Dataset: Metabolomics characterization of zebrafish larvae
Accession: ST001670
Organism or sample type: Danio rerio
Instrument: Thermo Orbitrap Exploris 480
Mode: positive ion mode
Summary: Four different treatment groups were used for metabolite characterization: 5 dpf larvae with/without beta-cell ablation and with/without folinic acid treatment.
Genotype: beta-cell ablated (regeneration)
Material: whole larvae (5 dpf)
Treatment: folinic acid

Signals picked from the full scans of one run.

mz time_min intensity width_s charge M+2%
114.066 7.69 6.6e5 5 - -
176.128 7.69 3.9e5 6 - -
410.221 7.69 2.5e5 5 - -
304.162 7.69 2.2e5 6 - -
226.050 7.69 1.5e5 7 - -
131.904 7.69 1.5e5 42 - -
377.167 7.69 1.5e5 7 - -
288.096 7.69 1.4e5 6 - -
389.239 7.69 8.3e4 9 - -
441.176 7.70 4.0e5 4 - -
264.119 7.70 2.9e5 7 - -
439.117 7.70 1.4e5 5 - -
654.073 7.70 1.4e5 6 - -
293.146 7.70 1.3e5 5 - -
152.081 7.70 1.2e5 7 - -
86.096 7.70 1.2e5 27 - -
366.214 7.70 1.1e5 7 - -
171.076 7.70 1.0e5 6 - -
425.266 7.70 8.7e4 7 - -
440.120 7.71 7.3e5 5 - -
148.074 7.71 6.5e5 7 1 -
242.115 7.71 3.6e5 5 - -
275.081 7.71 2.6e5 5 - -
229.067 7.71 2.6e5 5 - -
315.115 7.71 1.8e5 5 1 -
89.055 7.71 1.8e5 8 - -
135.060 7.71 1.3e5 6 - -
148.043 7.71 8.4e4 7 - -
375.224 7.72 2.9e5 5 - -
399.129 7.72 2.7e5 4 - -
198.052 7.72 2.6e5 5 - -
262.051 7.72 2.5e5 14 - -
238.045 7.72 2.1e5 5 - -
185.071 7.72 2.0e5 7 - -
362.133 7.72 1.8e5 4 - -
153.090 7.72 1.8e5 7 - -
210.072 7.72 1.6e5 6 - -
222.077 7.72 1.5e5 5 - -
331.093 7.72 1.2e5 8 - -
153.084 7.73 7.2e5 6 - -
169.058 7.73 6.5e5 7 - -
222.029 7.73 3.2e5 7 - -
76.076 7.73 3.0e5 6 - -
102.091 7.73 2.3e5 12 - -
325.092 7.73 1.4e5 7 - -
185.032 7.73 1.3e5 7 - -
120.102 7.73 9.9e4 12 - -
213.124 7.74 5.7e5 5 - -
385.129 7.74 3.9e5 6 1 -
256.150 7.74 2.9e5 5 - -
196.073 7.74 1.9e5 7 - -
341.128 7.74 1.6e5 7 - -
267.023 7.74 1.2e5 7 - -
327.112 7.74 1.1e5 8 - -
304.032 7.74 1.1e5 7 - -
361.197 7.74 1.0e5 5 - -
338.182 7.74 8.3e4 7 - -
171.113 7.74 8.2e4 5 - -
184.082 7.75 3.0e5 7 - -
192.123 7.75 2.1e5 23 - -
418.230 7.75 2.1e5 4 - -
204.098 7.75 2.0e5 4 - -
258.145 7.75 1.9e5 5 - -
276.155 7.75 1.7e5 5 - -
203.103 7.75 9.7e4 5 - -
88.039 7.77 4.9e5 6 - -
361.183 7.77 4.1e5 5 - -
110.057 7.77 2.0e5 5 - -
586.320 7.77 1.2e5 5 1 -
432.122 7.78 3.4e5 5 1 -
87.055 7.78 2.9e5 8 - -
259.085 7.78 2.2e5 10 - -
377.203 7.78 2.0e5 5 1 -
267.070 7.78 1.9e5 8 - -
163.071 7.78 1.7e5 5 - -
167.091 7.78 8.9e4 6 - -
83.060 7.78 8.8e4 10 - -
139.068 7.79 6.2e5 8 - -
98.071 7.79 3.4e5 5 - -
277.109 7.79 2.0e5 7 - -
185.114 7.79 1.9e5 5 - -
371.113 7.79 1.5e5 5 - -
124.087 7.79 1.1e5 3 - -
202.065 7.79 8.5e4 11 - -
389.215 7.80 1.8e5 4 - -
285.176 7.80 1.5e5 8 - -
384.150 7.80 1.1e5 7 - -
242.135 7.81 6.4e5 5 - -
168.077 7.81 4.7e5 12 1 -
441.155 7.81 4.1e5 5 1 -
333.177 7.81 3.5e5 5 1 11
173.092 7.81 2.9e5 8 - -
260.102 7.81 1.9e5 6 - -
241.131 7.81 1.3e5 5 - -
298.097 7.81 1.0e5 6 - -
391.194 7.81 8.6e4 5 - -
384.129 7.81 8.2e4 8 - -
198.087 7.82 4.7e5 26 1 -
386.113 7.82 2.0e5 5 - -
227.114 7.82 1.9e5 5 - -
